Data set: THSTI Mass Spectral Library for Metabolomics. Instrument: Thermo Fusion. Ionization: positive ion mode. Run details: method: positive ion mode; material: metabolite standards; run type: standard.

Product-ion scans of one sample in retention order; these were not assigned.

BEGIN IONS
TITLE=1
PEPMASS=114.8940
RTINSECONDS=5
61.988 26
69.027 26
69.070 32
72.081 100
74.096 36
79.054 91
96.081 54
END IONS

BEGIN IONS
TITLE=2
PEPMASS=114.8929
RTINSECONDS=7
72.081 100
74.096 38
79.054 67
96.081 53
97.065 26
99.968 25
END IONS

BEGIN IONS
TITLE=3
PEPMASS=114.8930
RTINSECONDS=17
69.070 41
72.081 100
74.096 76
79.054 94
79.922 29
89.892 33
END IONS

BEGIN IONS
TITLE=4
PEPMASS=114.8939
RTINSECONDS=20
69.070 43
72.081 100
74.096 59
79.054 98
96.081 58
END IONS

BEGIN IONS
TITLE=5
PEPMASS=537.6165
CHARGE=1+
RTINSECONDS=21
52.009 3
58.960 3
76.021 4
112.896 11
114.893 4
124.947 3
149.045 3
198.877 4
267.994 4
279.789 3
297.298 3
400.188 3
537.615 100
END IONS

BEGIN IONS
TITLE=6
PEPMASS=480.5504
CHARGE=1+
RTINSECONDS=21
85.874 5
112.896 26
114.893 11
123.124 5
173.022 4
405.037 5
480.549 100
END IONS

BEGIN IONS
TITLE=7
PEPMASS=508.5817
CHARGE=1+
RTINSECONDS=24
69.046 1
107.946 1
112.895 7
114.893 2
121.065 2
149.096 6
256.300 2
267.041 4
284.330 3
313.986 2
323.104 8
379.168 11
435.229 14
464.903 2
491.292 19
492.295 3
508.581 100
END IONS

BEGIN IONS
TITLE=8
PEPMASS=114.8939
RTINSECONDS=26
72.081 100
74.060 26
74.096 87
79.054 80
96.081 62
107.853 31
END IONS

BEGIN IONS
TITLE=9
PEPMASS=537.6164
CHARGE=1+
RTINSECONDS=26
59.023 3
87.058 3
112.896 6
114.893 3
125.147 4
212.929 3
228.213 3
330.667 3
403.110 6
436.237 4
441.216 5
497.278 65
537.615 100
END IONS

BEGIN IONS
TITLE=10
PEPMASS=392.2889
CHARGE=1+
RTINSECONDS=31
149.023 100
150.026 50
167.034 8
168.037 4
376.259 23
END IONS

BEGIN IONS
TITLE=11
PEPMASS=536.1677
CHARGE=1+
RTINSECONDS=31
91.057 6
149.045 16
167.055 20
225.043 5
239.095 7
281.051 13
283.030 8
299.061 100
344.976 14
359.028 9
415.036 14
503.107 11
END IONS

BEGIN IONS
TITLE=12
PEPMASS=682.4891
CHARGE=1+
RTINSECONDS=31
327.078 15
328.081 22
329.084 10
383.140 14
384.144 29
385.146 20
439.203 11
440.206 36
441.209 33
495.266 12
496.269 58
497.272 76
552.332 19
553.335 40
608.394 16
609.397 72
665.460 100
END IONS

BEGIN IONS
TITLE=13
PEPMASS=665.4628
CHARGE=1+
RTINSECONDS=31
327.078 30
328.081 43
329.083 21
383.140 18
384.144 42
385.146 28
439.203 16
440.206 53
441.209 49
495.265 14
496.269 75
497.272 100
552.331 32
553.334 71
608.394 19
609.397 94
665.462 43
END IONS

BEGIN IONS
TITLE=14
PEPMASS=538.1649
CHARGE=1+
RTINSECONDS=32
91.057 12
149.045 27
151.042 8
167.055 33
168.054 5
169.052 9
223.063 4
225.043 6
239.095 9
241.091 5
281.051 11
282.051 5
282.279 15
283.029 7
283.048 12
285.026 7
299.061 88
300.061 41
301.058 100
344.975 8
345.976 6
346.973 19
359.028 5
361.025 11
417.034 24
505.105 27
521.137 6
END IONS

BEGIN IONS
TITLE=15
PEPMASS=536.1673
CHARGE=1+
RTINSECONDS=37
91.057 6
149.045 15
167.055 20
225.042 5
239.094 7
281.051 12
283.030 7
299.061 100
344.976 14
359.028 8
415.036 12
503.107 11
END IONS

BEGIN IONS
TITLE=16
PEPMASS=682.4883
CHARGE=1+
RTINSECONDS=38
327.077 13
328.081 20
329.083 10
383.140 13
384.143 30
385.146 19
439.202 12
440.206 35
441.209 32
495.265 10
496.268 57
497.271 75
552.331 18
553.334 39
608.393 14
609.397 67
665.459 100
END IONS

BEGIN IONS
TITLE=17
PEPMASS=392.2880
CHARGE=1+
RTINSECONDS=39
149.023 100
150.026 49
167.034 9
168.037 4
376.259 12
END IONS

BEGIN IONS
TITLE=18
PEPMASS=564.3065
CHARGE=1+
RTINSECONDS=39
147.092 100
148.095 73
149.098 17
END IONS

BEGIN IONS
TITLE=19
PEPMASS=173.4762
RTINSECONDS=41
67.054 38
68.985 37
91.054 45
100.076 48
131.085 100
145.101 40
END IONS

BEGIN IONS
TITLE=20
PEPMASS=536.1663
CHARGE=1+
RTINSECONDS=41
91.057 6
149.045 16
167.055 21
225.043 5
239.095 8
281.051 13
283.030 8
299.061 100
344.976 15
359.028 8
415.036 13
503.107 11
END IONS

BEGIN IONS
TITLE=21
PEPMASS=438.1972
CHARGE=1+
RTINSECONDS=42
147.091 52
438.196 100
END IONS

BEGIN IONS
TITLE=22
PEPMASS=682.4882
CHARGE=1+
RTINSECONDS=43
327.077 14
328.081 20
329.083 10
383.140 14
384.143 31
385.146 18
439.203 11
440.206 35
441.209 32
495.265 11
496.269 55
497.272 77
552.331 18
553.334 39
608.394 15
609.397 68
665.459 100
END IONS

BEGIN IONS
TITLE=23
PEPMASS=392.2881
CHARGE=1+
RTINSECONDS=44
71.086 5
149.023 100
150.026 50
167.034 8
168.037 4
376.259 11
END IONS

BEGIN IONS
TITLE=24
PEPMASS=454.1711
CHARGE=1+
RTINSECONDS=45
112.896 1
147.091 1
170.864 1
301.140 1
413.265 12
454.170 100
END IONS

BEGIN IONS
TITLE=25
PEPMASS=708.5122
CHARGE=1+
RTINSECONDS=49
184.073 14
327.077 23
383.140 41
439.202 55
495.265 100
551.328 44
607.389 60
663.453 92
END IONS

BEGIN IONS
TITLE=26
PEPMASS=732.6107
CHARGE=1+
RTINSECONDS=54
86.096 11
125.000 9
184.073 100
185.076 13
354.410 5
END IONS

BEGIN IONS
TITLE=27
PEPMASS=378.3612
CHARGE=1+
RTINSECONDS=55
112.896 15
284.330 100
END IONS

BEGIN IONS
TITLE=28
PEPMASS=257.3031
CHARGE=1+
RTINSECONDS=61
72.065 5
74.019 5
130.117 8
188.959 6
257.303 100
END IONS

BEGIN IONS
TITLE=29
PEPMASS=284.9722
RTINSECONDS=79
71.085 100
85.101 45
104.952 40
157.798 48
END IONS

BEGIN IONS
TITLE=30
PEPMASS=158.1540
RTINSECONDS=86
85.065 12
158.154 100
END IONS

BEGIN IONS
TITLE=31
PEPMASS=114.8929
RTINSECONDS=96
72.081 52
74.096 39
79.054 100
96.081 70
END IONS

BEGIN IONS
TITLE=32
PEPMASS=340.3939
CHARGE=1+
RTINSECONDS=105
81.070 2
84.080 3
85.101 4
105.924 2
112.895 5
114.892 3
123.116 6
140.143 4
202.107 4
212.165 3
328.005 2
340.393 100
END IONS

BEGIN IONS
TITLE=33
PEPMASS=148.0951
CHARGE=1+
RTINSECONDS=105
62.029 4
71.998 4
76.041 4
133.071 11
148.095 100
END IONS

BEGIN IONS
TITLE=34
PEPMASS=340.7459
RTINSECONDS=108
81.070 19
84.081 13
112.895 20
123.116 22
139.915 9
140.143 23
145.049 12
202.037 9
202.107 31
315.720 11
340.745 100
END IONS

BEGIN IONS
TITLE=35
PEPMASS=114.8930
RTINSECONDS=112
69.070 65
72.081 68
79.054 100
80.057 36
91.057 29
96.081 42
END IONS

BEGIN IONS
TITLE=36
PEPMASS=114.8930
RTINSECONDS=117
69.070 47
79.054 100
88.891 26
96.081 82
103.907 30
END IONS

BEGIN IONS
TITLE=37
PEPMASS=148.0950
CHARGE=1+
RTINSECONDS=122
105.014 8
132.063 9
133.071 14
137.933 5
148.095 100
END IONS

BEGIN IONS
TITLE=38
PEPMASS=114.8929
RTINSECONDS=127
72.081 51
74.096 46
76.929 32
79.054 100
96.081 79
110.903 34
END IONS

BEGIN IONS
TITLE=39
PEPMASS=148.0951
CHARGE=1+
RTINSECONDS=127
58.000 5
59.981 5
64.895 5
120.141 6
120.155 6
133.071 14
138.012 6
148.095 100
END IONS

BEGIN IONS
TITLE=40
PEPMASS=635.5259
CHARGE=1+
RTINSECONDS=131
61.024 5
82.099 5
100.929 5
112.895 6
135.112 5
140.143 12
148.809 7
148.818 7
148.837 5
162.927 5
232.272 5
329.788 5
334.011 5
337.162 4
339.335 4
348.286 6
448.024 6
500.090 5
513.745 6
533.286 5
590.195 6
599.548 100
END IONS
